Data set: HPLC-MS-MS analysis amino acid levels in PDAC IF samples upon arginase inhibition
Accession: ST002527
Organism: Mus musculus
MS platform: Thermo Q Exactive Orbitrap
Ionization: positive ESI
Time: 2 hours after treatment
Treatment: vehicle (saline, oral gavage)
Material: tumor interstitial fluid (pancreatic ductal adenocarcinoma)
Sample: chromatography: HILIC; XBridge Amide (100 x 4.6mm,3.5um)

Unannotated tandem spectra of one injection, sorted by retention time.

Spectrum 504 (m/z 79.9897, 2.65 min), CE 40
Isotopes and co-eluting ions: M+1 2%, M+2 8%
mass & RelativeIntensity % \\
64.1910 & 93 \\
75.0003 & 100 \\
75.1922 & 95 \\

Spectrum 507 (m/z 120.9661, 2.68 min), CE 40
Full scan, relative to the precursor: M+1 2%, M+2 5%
mass & RelativeIntensity % \\
56.8984 & 14 \\
70.0565 & 16 \\
74.0785 & 100 \\

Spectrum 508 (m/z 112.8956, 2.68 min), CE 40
mass & RelativeIntensity % \\
51.0696 & 5 \\
70.0652 & 22 \\
72.0810 & 7 \\
96.0808 & 12 \\
112.8956 & 100 \\

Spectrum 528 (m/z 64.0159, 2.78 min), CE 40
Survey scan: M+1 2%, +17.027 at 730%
mass & RelativeIntensity % \\
60.9718 & 100 \\

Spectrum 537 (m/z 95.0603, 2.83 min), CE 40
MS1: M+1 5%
mass & RelativeIntensity % \\
54.0342 & 100 \\
95.0603 & 31 \\

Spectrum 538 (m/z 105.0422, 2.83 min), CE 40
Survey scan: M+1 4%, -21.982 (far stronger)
mass & RelativeIntensity % \\
62.0602 & 69 \\
64.0161 & 100 \\
82.0551 & 51 \\
88.0216 & 42 \\

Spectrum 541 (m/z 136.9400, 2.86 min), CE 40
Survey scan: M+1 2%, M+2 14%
mass & RelativeIntensity % \\
53.7934 & 78 \\
90.1080 & 92 \\
95.5623 & 85 \\
113.6570 & 100 \\

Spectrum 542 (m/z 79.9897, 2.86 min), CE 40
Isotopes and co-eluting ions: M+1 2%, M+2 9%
mass & RelativeIntensity % \\
53.2859 & 92 \\
55.0903 & 100 \\
60.7818 & 91 \\
60.9485 & 95 \\
61.4906 & 97 \\
68.9546 & 86 \\

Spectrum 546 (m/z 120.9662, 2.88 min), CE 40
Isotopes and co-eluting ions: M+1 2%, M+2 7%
mass & RelativeIntensity % \\
59.0364 & 23 \\
74.0786 & 100 \\
78.8726 & 24 \\

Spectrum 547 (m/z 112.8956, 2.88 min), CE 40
mass & RelativeIntensity % \\
61.0627 & 4 \\
70.0651 & 19 \\
95.0604 & 7 \\
96.0807 & 14 \\
112.8957 & 100 \\

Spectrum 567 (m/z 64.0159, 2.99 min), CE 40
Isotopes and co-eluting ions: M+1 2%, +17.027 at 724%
mass & RelativeIntensity % \\
62.6709 & 100 \\

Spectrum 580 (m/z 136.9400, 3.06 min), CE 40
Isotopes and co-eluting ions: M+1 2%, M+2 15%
mass & RelativeIntensity % \\
76.6237 & 100 \\
86.1305 & 73 \\
104.5680 & 73 \\
113.3918 & 72 \\
130.0277 & 87 \\

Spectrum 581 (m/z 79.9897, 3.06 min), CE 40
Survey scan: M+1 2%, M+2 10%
mass & RelativeIntensity % \\
50.4820 & 100 \\

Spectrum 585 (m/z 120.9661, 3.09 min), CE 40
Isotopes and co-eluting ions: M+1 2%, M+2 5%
mass & RelativeIntensity % \\
63.4939 & 12 \\
74.0785 & 100 \\
92.1865 & 14 \\
94.2409 & 13 \\
96.0986 & 13 \\
96.3622 & 15 \\
114.5015 & 14 \\

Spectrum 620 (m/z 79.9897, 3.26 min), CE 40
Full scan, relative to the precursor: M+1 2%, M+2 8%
mass & RelativeIntensity % \\
51.6327 & 76 \\
57.7296 & 90 \\
58.6438 & 80 \\
62.7802 & 100 \\
62.9115 & 85 \\
70.4811 & 85 \\

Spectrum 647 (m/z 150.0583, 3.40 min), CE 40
mass & RelativeIntensity % \\
81.9752 & 100 \\

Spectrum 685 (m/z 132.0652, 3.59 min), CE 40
mass & RelativeIntensity % \\
69.0699 & 7 \\
86.0964 & 100 \\

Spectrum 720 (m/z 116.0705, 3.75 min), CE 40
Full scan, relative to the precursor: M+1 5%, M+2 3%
mass & RelativeIntensity % \\
70.0652 & 100 \\
116.0706 & 31 \\

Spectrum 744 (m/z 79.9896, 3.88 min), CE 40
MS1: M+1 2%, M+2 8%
mass & RelativeIntensity % \\
53.3901 & 76 \\
61.2286 & 100 \\
67.1917 & 76 \\

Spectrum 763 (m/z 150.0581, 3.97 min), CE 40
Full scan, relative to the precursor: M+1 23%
mass & RelativeIntensity % \\
56.0498 & 100 \\
61.0108 & 62 \\
69.8798 & 48 \\
104.0531 & 63 \\
124.8845 & 49 \\
132.1017 & 44 \\
133.0318 & 93 \\

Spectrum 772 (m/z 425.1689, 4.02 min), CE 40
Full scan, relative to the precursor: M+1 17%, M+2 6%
mass & RelativeIntensity % \\
53.9277 & 30 \\
85.0286 & 100 \\
91.0777 & 34 \\
221.8662 & 38 \\
232.8964 & 37 \\
278.1137 & 38 \\
281.0466 & 60 \\
299.0581 & 98 \\
312.8888 & 39 \\
325.0731 & 83 \\

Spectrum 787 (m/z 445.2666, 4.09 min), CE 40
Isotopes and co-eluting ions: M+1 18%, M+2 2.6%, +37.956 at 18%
mass & RelativeIntensity % \\
59.0606 & 100 \\
89.0596 & 4 \\

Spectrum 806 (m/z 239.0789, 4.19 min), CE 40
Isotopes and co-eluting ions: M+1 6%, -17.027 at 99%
mass & RelativeIntensity % \\
59.0606 & 100 \\

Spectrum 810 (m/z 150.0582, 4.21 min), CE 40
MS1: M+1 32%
mass & RelativeIntensity % \\
56.0497 & 76 \\
61.0109 & 63 \\
88.0759 & 50 \\
104.0531 & 100 \\
114.0840 & 38 \\
133.0327 & 53 \\
150.0549 & 56 \\

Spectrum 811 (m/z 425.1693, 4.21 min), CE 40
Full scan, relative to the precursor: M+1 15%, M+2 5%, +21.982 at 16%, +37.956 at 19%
mass & RelativeIntensity % \\
111.1133 & 15 \\
137.1205 & 18 \\
247.2733 & 16 \\
281.0462 & 34 \\
299.0576 & 85 \\
325.0719 & 45 \\
425.1645 & 100 \\

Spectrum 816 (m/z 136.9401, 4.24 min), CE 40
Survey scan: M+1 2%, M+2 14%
mass & RelativeIntensity % \\
63.5276 & 90 \\
76.4140 & 100 \\
89.5921 & 97 \\

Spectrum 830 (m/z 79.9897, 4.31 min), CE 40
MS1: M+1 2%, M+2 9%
mass & RelativeIntensity % \\
50.4714 & 100 \\

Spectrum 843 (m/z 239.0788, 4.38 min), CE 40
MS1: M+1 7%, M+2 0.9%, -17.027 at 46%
mass & RelativeIntensity % \\
59.0607 & 100 \\

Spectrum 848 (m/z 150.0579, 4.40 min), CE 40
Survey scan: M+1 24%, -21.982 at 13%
mass & RelativeIntensity % \\
56.0497 & 80 \\
61.0111 & 49 \\
78.0561 & 44 \\
104.0528 & 100 \\
133.0319 & 69 \\
150.0557 & 74 \\

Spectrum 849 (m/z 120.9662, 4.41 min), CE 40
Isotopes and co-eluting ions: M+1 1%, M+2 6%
mass & RelativeIntensity % \\
54.0630 & 20 \\
63.3154 & 23 \\
74.0725 & 17 \\
74.0784 & 100 \\
75.7188 & 18 \\
85.3955 & 18 \\
92.4346 & 20 \\
